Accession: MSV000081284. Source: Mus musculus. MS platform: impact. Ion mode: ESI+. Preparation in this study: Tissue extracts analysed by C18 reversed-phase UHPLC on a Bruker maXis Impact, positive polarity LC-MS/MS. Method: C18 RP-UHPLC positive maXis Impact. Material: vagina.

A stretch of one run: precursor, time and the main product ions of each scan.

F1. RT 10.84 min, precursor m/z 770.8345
226.946; 100
362.921; 23
158.960; 20
430.907; 16
265.957; 12
294.929; 6
90.976; 6
227.949; 5

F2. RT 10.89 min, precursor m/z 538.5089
264.263; 100
265.266; 23
282.274; 21
252.264; 10
129.985; 6

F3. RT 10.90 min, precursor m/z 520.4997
264.263; 100
265.268; 17
282.275; 16
252.267; 15
158.961; 8
129.986; 4
218.914; 4

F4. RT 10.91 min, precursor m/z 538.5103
264.263; 100
265.267; 25
282.274; 20
252.264; 12
129.985; 9
536.326; 5
265.957; 4

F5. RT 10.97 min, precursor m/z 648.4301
648.432; 100
226.945; 14
158.961; 11
90.974; 7
265.953; 5
129.984; 4
239.962; 3
197.971; 3
242.917; 3

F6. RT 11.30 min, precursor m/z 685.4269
685.426; 100
226.949; 2
158.959; 1
682.118; 1
682.458; 1
667.449; 1
683.428; 1
683.138; 1
216.921; 1
682.787; 1

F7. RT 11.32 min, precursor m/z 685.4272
685.427; 100

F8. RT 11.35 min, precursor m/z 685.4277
685.428; 100

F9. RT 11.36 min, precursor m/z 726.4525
685.428; 100
686.431; 47
687.434; 11

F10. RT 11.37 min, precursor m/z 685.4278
685.427; 100

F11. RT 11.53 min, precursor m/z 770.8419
226.948; 100
362.922; 20
158.963; 19
626.512; 15
430.908; 14
727.455; 12
265.960; 10
90.976; 7
294.936; 6
164.006; 6

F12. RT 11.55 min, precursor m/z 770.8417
226.949; 100
362.924; 23
158.963; 17
430.911; 12
626.515; 9
294.934; 8
727.460; 7
120.966; 6
90.977; 5
629.487; 5

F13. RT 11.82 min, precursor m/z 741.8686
265.960; 100
226.949; 82
599.496; 42
158.962; 24
129.987; 22
600.501; 16
333.945; 12
401.932; 12
313.271; 11
197.973; 10

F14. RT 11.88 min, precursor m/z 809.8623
265.960; 100
226.949; 77
401.936; 32
430.912; 16
158.963; 14
197.975; 10
362.924; 10
129.986; 10
469.920; 8
294.936; 8

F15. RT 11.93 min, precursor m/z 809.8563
265.961; 100
226.950; 100
362.925; 26
158.963; 22
469.921; 21
401.933; 17
129.988; 14
197.973; 12
430.909; 9
537.915; 6

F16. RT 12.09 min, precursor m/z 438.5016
438.502; 100
129.986; 6

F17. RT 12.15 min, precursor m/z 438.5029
438.503; 100
437.233; 12
438.238; 5

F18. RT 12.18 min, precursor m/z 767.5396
226.951; 100
362.925; 24
625.517; 16
430.914; 15
158.963; 15
709.515; 9
626.524; 6
90.978; 6
727.463; 5
294.939; 5

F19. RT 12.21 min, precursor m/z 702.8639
226.951; 100
158.964; 20
362.925; 15
184.073; 7
90.976; 6
430.913; 6
294.938; 6
